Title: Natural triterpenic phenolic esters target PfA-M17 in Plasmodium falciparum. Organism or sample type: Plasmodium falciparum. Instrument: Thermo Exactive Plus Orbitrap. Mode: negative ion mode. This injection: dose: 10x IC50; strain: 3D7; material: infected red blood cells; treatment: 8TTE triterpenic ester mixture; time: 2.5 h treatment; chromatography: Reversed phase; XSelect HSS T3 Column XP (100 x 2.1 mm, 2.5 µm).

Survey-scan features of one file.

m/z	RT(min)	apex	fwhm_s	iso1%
116.928	0.18	8.4e5	3	-
217.002	0.33	2.9e6	14	-
155.001	0.38	8.1e5	3	-
217.002	0.56	2.9e6	3	-
155.001	0.56	7.9e5	3	-
116.928	0.57	1.1e6	4	-
217.002	0.59	2.8e6	4	-
155.001	0.59	8.4e5	4	-
155.001	0.63	8.0e5	3	-
217.002	0.68	2.8e6	11	-
299.004	0.68	4.8e5	16	-
116.928	0.79	1.3e6	9	-
249.977	0.79	5.4e5	12	-
236.991	0.81	3.8e5	4	5
202.025	0.82	8.8e5	4	18
283.027	0.83	2.2e6	4	5
299.004	0.83	4.2e5	3	-
142.019	0.84	2.0e6	2	14
365.030	0.85	1.2e6	5	10
447.032	0.85	1.1e6	5	18
156.990	0.85	8.9e5	2	-
169.047	0.87	8.0e5	8	-
223.024	0.90	5.8e5	5	-
116.928	0.91	6.4e5	9	-
156.990	0.92	2.7e6	5	-
223.013	0.93	5.8e5	5	-
305.012	0.93	4.7e5	6	10
141.013	0.95	1.9e6	5	-
141.004	0.96	5.0e5	2	-
143.020	0.97	1.6e6	5	-
223.024	0.99	6.4e5	9	-
169.047	1.00	7.7e5	4	-
141.026	1.02	4.0e5	6	-
141.028	1.03	7.3e5	3	-
141.004	1.03	6.6e5	3	-
201.024	1.04	6.3e5	5	-
169.047	1.05	1.0e6	5	-
116.928	1.06	5.7e5	4	-
223.013	1.10	8.4e5	14	-
305.011	1.10	6.5e5	8	-
674.033	1.13	6.1e5	13	-
143.020	1.14	3.5e6	5	-
169.047	1.14	1.1e6	3	-
119.034	1.14	4.6e5	17	-
141.028	1.15	1.0e6	6	-
141.020	1.16	1.4e6	8	-
321.999	1.16	1.3e6	10	-
141.021	1.16	9.3e5	7	-
141.005	1.16	6.9e5	5	-
141.032	1.16	5.0e5	5	-
141.006	1.16	4.7e5	5	-
223.026	1.16	4.2e5	9	18
797.037	1.17	3.1e6	18	-
387.011	1.17	5.4e5	11	-
251.050	1.17	5.0e5	14	-
169.047	1.18	1.6e6	5	6
756.036	1.18	1.2e6	14	53
772.009	1.18	6.1e5	5	26
333.052	1.18	4.4e5	10	-
764.524	1.18	4.3e5	11	-
227.100	1.18	3.8e5	5	-
764.023	1.19	1.0e6	12	29
154.061	1.20	1.3e6	2	-
582.977	1.20	1.1e6	7	14
322.993	1.20	1.1e6	9	-
418.972	1.20	9.5e5	6	11
723.022	1.20	8.8e5	12	32
797.539	1.20	5.8e5	9	125
682.020	1.20	4.2e5	13	55
127.001	1.20	3.9e5	9	-
664.980	1.21	9.9e5	9	-
500.974	1.21	9.1e5	8	15
746.982	1.21	8.3e5	9	17
336.969	1.21	6.3e5	7	-
140.778	1.21	5.6e5	8	-
102.055	1.22	9.7e5	3	5
266.061	1.23	7.0e5	4	10
430.066	1.23	3.8e5	4	14
173.103	1.24	3.5e6	5	-
154.061	1.24	2.5e6	4	6
184.058	1.24	1.9e6	5	8
255.106	1.24	1.8e6	5	8
236.064	1.24	1.7e6	5	9
283.027	1.24	1.1e6	3	-
337.109	1.24	8.8e5	3	7
131.045	1.24	8.5e5	2	-
348.063	1.24	6.4e5	4	11
419.111	1.24	5.3e5	5	16
381.008	1.24	4.3e5	3	-
318.067	1.24	4.2e5	4	14
217.002	1.25	1.4e6	3	7
201.024	1.25	1.0e6	3	7
299.005	1.25	7.9e5	3	7
104.035	1.26	2.1e6	2	9
295.051	1.26	1.1e6	3	10
268.040	1.26	1.0e6	3	-
193.064	1.26	8.1e5	3	7
238.030	1.26	6.4e5	2	-
377.054	1.26	6.4e5	2	-
350.043	1.26	5.8e5	2	-
320.032	1.26	5.3e5	2	-
213.048	1.27	3.7e6	3	7
156.027	1.27	2.3e6	3	5
309.066	1.27	2.2e6	2	8
263.096	1.27	1.1e6	5	16
170.042	1.27	1.0e6	3	-
391.069	1.27	9.5e5	3	-
258.069	1.27	6.0e5	3	-
165.077	1.27	5.6e5	3	-
321.079	1.28	1.7e6	3	13
254.087	1.28	1.6e6	2	11
113.035	1.28	1.6e6	3	4
313.111	1.28	1.6e6	3	10
89.024	1.28	1.5e6	2	-
118.050	1.28	1.4e6	2	9
272.085	1.28	1.3e6	2	-
299.096	1.28	1.3e6	2	-
88.040	1.28	1.1e6	2	-
401.095	1.28	8.3e5	3	-
200.053	1.28	7.6e5	2	-
113.024	1.28	7.4e5	2	-
128.035	1.28	7.3e5	5	-
242.074	1.28	6.2e5	3	-
311.108	1.29	4.0e6	2	11
405.140	1.29	3.0e6	3	14
155.001	1.29	2.0e6	4	-
119.034	1.29	1.9e6	2	5
127.051	1.29	1.9e6	3	6
268.102	1.29	1.7e6	2	-
239.015	1.29	1.5e6	4	7
143.034	1.29	1.2e6	2	-
391.125	1.29	9.6e5	2	9
364.114	1.29	8.9e5	2	-
291.129	1.29	8.6e5	3	10
277.114	1.29	4.8e5	3	-
214.047	1.29	4.0e5	4	-
146.058	1.29	4.0e5	4	-
130.050	1.30	3.3e6	5	5
298.113	1.30	3.2e6	2	12
113.024	1.30	1.7e6	2	-
101.024	1.30	1.0e6	3	-
215.032	1.30	7.8e5	16	-
310.113	1.30	7.4e5	6	9
369.143	1.31	1.9e6	4	11
333.078	1.31	1.4e6	5	6
735.267	1.32	7.2e5	9	35
239.096	1.32	7.1e5	11	-
237.095	1.33	3.6e6	5	-
236.989	1.33	9.4e5	6	-
161.045	1.34	3.6e6	3	6
119.034	1.34	3.4e6	6	5
143.034	1.35	2.3e6	5	9
101.024	1.35	1.6e6	7	4
131.034	1.35	8.3e5	5	9
87.008	1.35	3.9e5	11	-
161.045	1.36	3.6e6	11	6
713.285	1.36	2.6e6	7	27
359.118	1.36	1.6e6	8	11
149.045	1.36	7.0e5	9	-
236.571	1.36	4.5e5	6	-
113.024	1.37	2.4e6	5	-
237.098	1.39	1.2e6	9	7
237.191	1.39	7.9e5	9	-
114.055	1.39	5.8e5	2	-
141.016	1.40	2.5e6	3	-
237.101	1.40	6.8e5	10	13
119.034	1.41	3.3e6	8	-
143.034	1.41	2.0e6	6	-
141.016	1.42	3.0e6	2	-
168.042	1.42	1.2e6	2	-
114.055	1.43	2.8e6	2	-
140.011	1.43	4.7e5	2	-
294.118	1.44	5.7e5	7	14
141.016	1.44	3.9e6	4	-
114.055	1.45	2.8e6	5	6
658.253	1.45	1.6e6	7	22
113.024	1.45	1.4e6	7	-
600.218	1.45	5.3e5	6	21
119.034	1.47	1.2e6	5	-
242.071	1.47	3.8e5	4	-
422.141	1.48	1.4e6	8	14
131.045	1.48	4.7e5	5	-
119.034	1.49	1.3e6	6	-
603.220	1.49	5.0e5	9	21
87.044	1.50	4.1e6	9	-
378.109	1.51	2.6e6	9	11
320.073	1.51	1.3e6	9	-
561.173	1.51	5.8e5	8	19
425.144	1.53	1.3e6	10	13
89.024	1.53	1.1e6	5	-
272.089	1.53	5.3e5	10	9
281.029	1.53	5.1e5	10	5
242.084	1.53	5.1e5	8	5
323.076	1.54	1.9e6	11	-
237.096	1.54	9.0e5	5	-
89.024	1.55	9.1e5	3	-
400.090	1.55	3.9e5	13	-
87.044	1.56	4.0e6	2	-
215.032	1.56	6.3e5	4	-
116.928	1.56	4.8e5	6	-
